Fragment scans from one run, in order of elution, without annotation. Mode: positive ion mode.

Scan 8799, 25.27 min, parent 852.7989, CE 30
88.1117 ; intensité 999 / 60.0809 ; intensité 55

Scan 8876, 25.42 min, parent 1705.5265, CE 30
575.5049 ; intensité 999 / 576.5036 ; intensité 516 / 603.5312 ; intensité 390 / 549.4890 ; intensité 370 / 577.5232 ; intensité 233 / 550.4911 ; intensité 145 / 206.3478 ; intensité 112 / 187.7890 ; intensité 95 /
194.3579 ; intensité 91 / 156.4728 ; intensité 90 / 120.7727 ; intensité 68

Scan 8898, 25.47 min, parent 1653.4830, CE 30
549.4875 ; intensité 999 / 577.5151 ; intensité 639 / 575.5042 ; intensité 530 / 551.5005 ; intensité 297 / 563.5010 ; intensité 162 / 135.1153 ; intensité 102 / 1097.0985 ; intensité 99 / 1545.7289 ; intensité 96 /
523.4670 ; intensité 88 / 484.4141 ; intensité 83 / 592.3872 ; intensité 79 / 543.3069 ; intensité 79 / 123.1161 ; intensité 73 / 353.0739 ; intensité 66 / 364.6779 ; intensité 64 / 156.3431 ; intensité 58 /
172.2108 ; intensité 53 / 129.5483 ; intensité 42

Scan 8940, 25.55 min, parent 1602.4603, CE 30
549.4859 ; intensité 999 / 551.5015 ; intensité 743 / 523.4700 ; intensité 706 / 550.4894 ; intensité 531 / 552.5079 ; intensité 345 / 524.4791 ; intensité 308 / 715.9603 ; intensité 116 / 537.4921 ; intensité 114 /
975.8772 ; intensité 114 / 438.7245 ; intensité 112 / 688.0368 ; intensité 103 / 388.2514 ; intensité 97 / 329.5259 ; intensité 91 / 267.6736 ; intensité 89 / 123.1170 ; intensité 84 / 229.1375 ; intensité 74 /
117.3560 ; intensité 57

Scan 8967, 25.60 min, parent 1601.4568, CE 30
549.4889 ; intensité 999 / 551.5032 ; intensité 937 / 523.4698 ; intensité 750 / 537.4855 ; intensité 124 / 239.2357 ; intensité 101 / 355.2781 ; intensité 59 / 748.6857 ; intensité 58 / 273.5315 ; intensité 48 /
165.2789 ; intensité 39 / 123.1158 ; intensité 38 / 124.4751 ; intensité 32

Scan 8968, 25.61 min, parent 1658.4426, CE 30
853.7251 ; intensité 999 / 827.7082 ; intensité 715 / 571.4694 ; intensité 142 / 597.4862 ; intensité 91 / 1566.2734 ; intensité 88 / 483.8390 ; intensité 80 / 458.9048 ; intensité 75 / 631.4825 ; intensité 73 /
532.8192 ; intensité 63 / 340.3121 ; intensité 59 / 305.1263 ; intensité 57 / 348.3116 ; intensité 54 / 196.8067 ; intensité 51

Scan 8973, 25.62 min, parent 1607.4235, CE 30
827.7064 ; intensité 999 / 828.7075 ; intensité 861 / 801.6891 ; intensité 697 / 802.6969 ; intensité 662 / 571.4696 ; intensité 152 / 549.4850 ; intensité 147 / 573.4819 ; intensité 115 / 574.4913 ; intensité 88 /
974.8321 ; intensité 76 / 545.4621 ; intensité 74 / 1132.8754 ; intensité 70 / 550.4870 ; intensité 66 / 523.4823 ; intensité 65 / 929.7026 ; intensité 64 / 902.4633 ; intensité 62 / 598.0756 ; intensité 55 /
257.6003 ; intensité 44 / 230.3021 ; intensité 39 / 128.8556 ; intensité 32

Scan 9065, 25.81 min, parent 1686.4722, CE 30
867.7430 ; intensité 999 / 841.7264 ; intensité 600 / 611.5034 ; intensité 108 / 585.4874 ; intensité 107 / 1054.1002 ; intensité 82 / 563.5071 ; intensité 79 / 385.5168 ; intensité 49 / 204.9038 ; intensité 48 /
285.6426 ; intensité 44 / 202.2817 ; intensité 41 / 182.5932 ; intensité 35 / 150.4304 ; intensité 34 / 139.8914 ; intensité 33 / 123.9891 ; intensité 30

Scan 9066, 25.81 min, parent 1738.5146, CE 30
894.7614 ; intensité 999 / 893.7527 ; intensité 959 / 867.7454 ; intensité 709 / 868.7448 ; intensité 389 / 1039.1010 ; intensité 333 / 465.2444 ; intensité 290 / 364.7934 ; intensité 252 / 229.7269 ; intensité 235 /
171.2836 ; intensité 207 / 174.2142 ; intensité 186 / 159.4982 ; intensité 173

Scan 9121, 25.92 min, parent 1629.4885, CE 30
537.4852 ; intensité 999 / 563.5068 ; intensité 707 / 551.5029 ; intensité 668 / 564.5095 ; intensité 511 / 538.4927 ; intensité 449 / 565.5176 ; intensité 254 / 552.5075 ; intensité 241 / 577.5151 ; intensité 222 /
549.4893 ; intensité 217 / 578.5235 ; intensité 185 / 841.7194 ; intensité 171 / 704.1677 ; intensité 161 / 354.6087 ; intensité 160 / 329.2816 ; intensité 138 / 491.2496 ; intensité 138 / 123.1159 ; intensité 135 /
232.2931 ; intensité 134 / 355.7820 ; intensité 131 / 319.3983 ; intensité 131 / 259.2394 ; intensité 106 / 206.7861 ; intensité 102 / 144.0405 ; intensité 91 / 139.1149 ; intensité 82 / 121.1000 ; intensité 75 /
126.0049 ; intensité 75 / 114.9340 ; intensité 74

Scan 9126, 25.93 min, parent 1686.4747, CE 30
867.7355 ; intensité 999 / 841.7267 ; intensité 803 / 868.7411 ; intensité 778 / 842.7242 ; intensité 623 / 585.4866 ; intensité 290 / 697.4037 ; intensité 204 / 1518.1971 ; intensité 193 / 355.2263 ; intensité 164 /
499.3085 ; intensité 140 / 241.8500 ; intensité 125 / 212.5720 ; intensité 110 / 148.2334 ; intensité 108

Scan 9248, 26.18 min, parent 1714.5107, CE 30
882.7587 ; intensité 999 / 881.7522 ; intensité 890 / 855.7392 ; intensité 638 / 856.7472 ; intensité 519 / 599.5053 ; intensité 227 / 577.5263 ; intensité 176 / 882.9132 ; intensité 97 / 1233.4149 ; intensité 83 /
1692.0026 ; intensité 75 / 625.5212 ; intensité 74 / 752.5068 ; intensité 67 / 670.4896 ; intensité 65 / 551.5008 ; intensité 64 / 582.2848 ; intensité 61 / 246.3752 ; intensité 44 / 202.2772 ; intensité 43 /
162.0274 ; intensité 39 / 166.6721 ; intensité 36 / 172.6309 ; intensité 36 / 150.2016 ; intensité 36 / 120.7865 ; intensité 34 / 127.3523 ; intensité 32

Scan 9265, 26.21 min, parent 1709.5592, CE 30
577.5157 ; intensité 999 / 603.5333 ; intensité 249 / 551.4991 ; intensité 213 / 575.5012 ; intensité 102 / 1085.5916 ; intensité 82 / 1521.7726 ; intensité 66 / 605.5510 ; intensité 66 / 265.2511 ; intensité 57 /
239.2373 ; intensité 52 / 484.3775 ; intensité 48 / 389.8502 ; intensité 45 / 135.1161 ; intensité 45 / 525.2608 ; intensité 44 / 484.3120 ; intensité 43 / 349.4408 ; intensité 39 / 266.7678 ; intensité 36 /
240.0652 ; intensité 34 / 121.1003 ; intensité 34 / 215.3285 ; intensité 33

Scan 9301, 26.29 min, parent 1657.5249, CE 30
551.5030 ; intensité 999 / 577.5144 ; intensité 569 / 552.5054 ; intensité 445 / 578.5200 ; intensité 307 / 239.2367 ; intensité 98 / 549.4879 ; intensité 93 / 563.5127 ; intensité 52 / 123.1159 ; intensité 48 /
1079.6622 ; intensité 47 / 907.6547 ; intensité 46 / 579.5353 ; intensité 44 / 313.2726 ; intensité 44 / 265.2521 ; intensité 36 / 483.7467 ; intensité 34 / 438.7296 ; intensité 34 / 478.0032 ; intensité 34 /
227.4017 ; intensité 32

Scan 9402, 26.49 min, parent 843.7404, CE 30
843.7339 ; intensité 999 / 95.0853 ; intensité 459 / 587.4960 ; intensité 353 / 71.0854 ; intensité 331 / 109.1011 ; intensité 264 / 565.5167 ; intensité 258 / 83.0852 ; intensité 238 / 85.1012 ; intensité 235 /
573.4807 ; intensité 200 / 551.5050 ; intensité 188 / 92.0103 ; intensité 172 / 69.0697 ; intensité 156 / 394.0175 ; intensité 156 / 272.3015 ; intensité 152 / 214.8353 ; intensité 151 / 163.9507 ; intensité 148

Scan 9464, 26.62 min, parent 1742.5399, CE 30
895.7744 ; intensité 999 / 896.7621 ; intensité 851 / 870.7642 ; intensité 740 / 869.7633 ; intensité 614 / 1370.6906 ; intensité 289 / 1446.2006 ; intensité 206 / 439.5824 ; intensité 191 / 200.5554 ; intensité 160 /
250.0783 ; intensité 160 / 358.7539 ; intensité 159 / 333.8911 ; intensité 157 / 355.9740 ; intensité 156 / 271.9539 ; intensité 156 / 322.9208 ; intensité 146 / 181.9866 ; intensité 126 / 154.7891 ; intensité 109 /
139.5439 ; intensité 100 / 144.1247 ; intensité 96

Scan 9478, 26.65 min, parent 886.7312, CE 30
71.0854 ; intensité 999 / 85.1012 ; intensité 925 / 92.0073 ; intensité 740 / 92.0132 ; intensité 534 / 83.0855 ; intensité 447 / 81.0700 ; intensité 391 / 215.0427 ; intensité 340 / 245.1323 ; intensité 337 /
831.2031 ; intensité 337 / 95.0853 ; intensité 304 / 351.8564 ; intensité 302 / 208.1233 ; intensité 295

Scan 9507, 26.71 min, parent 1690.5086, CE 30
870.7582 ; intensité 999 / 869.7574 ; intensité 851 / 844.7435 ; intensité 579 / 843.7377 ; intensité 453 / 565.5226 ; intensité 142 / 763.0537 ; intensité 96 / 587.5015 ; intensité 96 / 861.9975 ; intensité 90 /
1272.4369 ; intensité 87 / 1617.3293 ; intensité 87 / 272.3186 ; intensité 65 / 600.5096 ; intensité 65 / 238.5572 ; intensité 62 / 370.3439 ; intensité 62 / 157.7112 ; intensité 49 / 164.6640 ; intensité 45 /
120.7127 ; intensité 41 / 118.5192 ; intensité 38 / 120.6030 ; intensité 37

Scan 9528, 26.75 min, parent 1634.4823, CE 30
813.7240 ; intensité 999 / 814.7382 ; intensité 892 / 843.7308 ; intensité 779 / 844.7465 ; intensité 568 / 1053.2554 ; intensité 177 / 1193.7283 ; intensité 166 / 1180.7317 ; intensité 156 / 589.0323 ; intensité 154 /
415.4201 ; intensité 151 / 483.6664 ; intensité 142 / 387.0244 ; intensité 132 / 500.4861 ; intensité 125 / 402.1755 ; intensité 123 / 135.5925 ; intensité 81 / 131.6850 ; intensité 72 / 131.2400 ; intensité 70

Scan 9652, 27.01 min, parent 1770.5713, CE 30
909.7827 ; intensité 999 / 910.7902 ; intensité 636 / 883.7720 ; intensité 517 / 884.7745 ; intensité 455 / 1088.9718 ; intensité 222 / 670.4037 ; intensité 200 / 419.4496 ; intensité 168 / 339.9728 ; intensité 140 /
242.2440 ; intensité 132 / 214.5288 ; intensité 129 / 173.7530 ; intensité 107

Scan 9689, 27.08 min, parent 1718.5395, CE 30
883.7668 ; intensité 999 / 884.7721 ; intensité 655 / 857.7484 ; intensité 483 / 858.7645 ; intensité 366 / 580.5359 ; intensité 117 / 601.5165 ; intensité 110 / 435.7389 ; intensité 89 / 541.4019 ; intensité 72 /
351.5323 ; intensité 66 / 378.7444 ; intensité 66 / 191.0490 ; intensité 53 / 181.2207 ; intensité 52 / 130.9560 ; intensité 46 / 136.3995 ; intensité 43

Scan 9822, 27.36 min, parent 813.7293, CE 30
813.7275 ; intensité 999 / 620.4826 ; intensité 872 / 354.4243 ; intensité 761 / 119.9800 ; intensité 760 / 92.0107 ; intensité 653

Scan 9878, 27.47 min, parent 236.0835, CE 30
236.0828 ; intensité 999 / 92.0085 ; intensité 90 / 139.5107 ; intensité 86 / 127.7519 ; intensité 82 / 77.4256 ; intensité 70 / 51.1418 ; intensité 66

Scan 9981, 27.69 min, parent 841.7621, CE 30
841.7535 ; intensité 999 / 696.7576 ; intensité 345 / 536.2178 ; intensité 307 / 342.7370 ; intensité 291 / 119.0577 ; intensité 267

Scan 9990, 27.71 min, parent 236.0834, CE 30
236.0831 ; intensité 999 / 100.6755 ; intensité 89 / 189.2666 ; intensité 84 / 92.0081 ; intensité 84 / 80.5218 ; intensité 82 / 193.2753 ; intensité 81 / 172.2616 ; intensité 80 / 219.8315 ; intensité 78 /
72.5020 ; intensité 70

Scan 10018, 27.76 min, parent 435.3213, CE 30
311.1588 ; intensité 999 / 92.0083 ; intensité 877 / 62.0380 ; intensité 841 / 54.0135 ; intensité 815

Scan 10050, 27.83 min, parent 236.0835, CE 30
236.0824 ; intensité 999 / 219.1195 ; intensité 81 / 112.4764 ; intensité 80 / 218.6491 ; intensité 68 / 85.1998 ; intensité 55 / 139.6647 ; intensité 53 / 54.5680 ; intensité 45

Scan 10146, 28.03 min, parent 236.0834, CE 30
236.0824 ; intensité 999 / 92.0111 ; intensité 81 / 177.8557 ; intensité 55 / 59.0323 ; intensité 49 / 103.1105 ; intensité 49

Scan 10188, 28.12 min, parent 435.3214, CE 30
387.8098 ; intensité 999 / 224.9258 ; intensité 949 / 275.2673 ; intensité 909 / 242.2855 ; intensité 858

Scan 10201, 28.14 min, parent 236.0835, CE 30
236.0824 ; intensité 999 / 215.1563 ; intensité 51 / 213.9284 ; intensité 41 / 69.9485 ; intensité 39 / 53.9981 ; intensité 38

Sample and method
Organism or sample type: Mus musculus
Mass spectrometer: Thermo Q Exactive Orbitrap
Time: 96 h
Dose: 100 uM
Treatment: even-chain fatty acid mix (FA 16:0, FA 16:1(9Z))
Genotype: wild type
Strain: 3T3-L1
Material: differentiated adipocytes (cultured cells)
Project: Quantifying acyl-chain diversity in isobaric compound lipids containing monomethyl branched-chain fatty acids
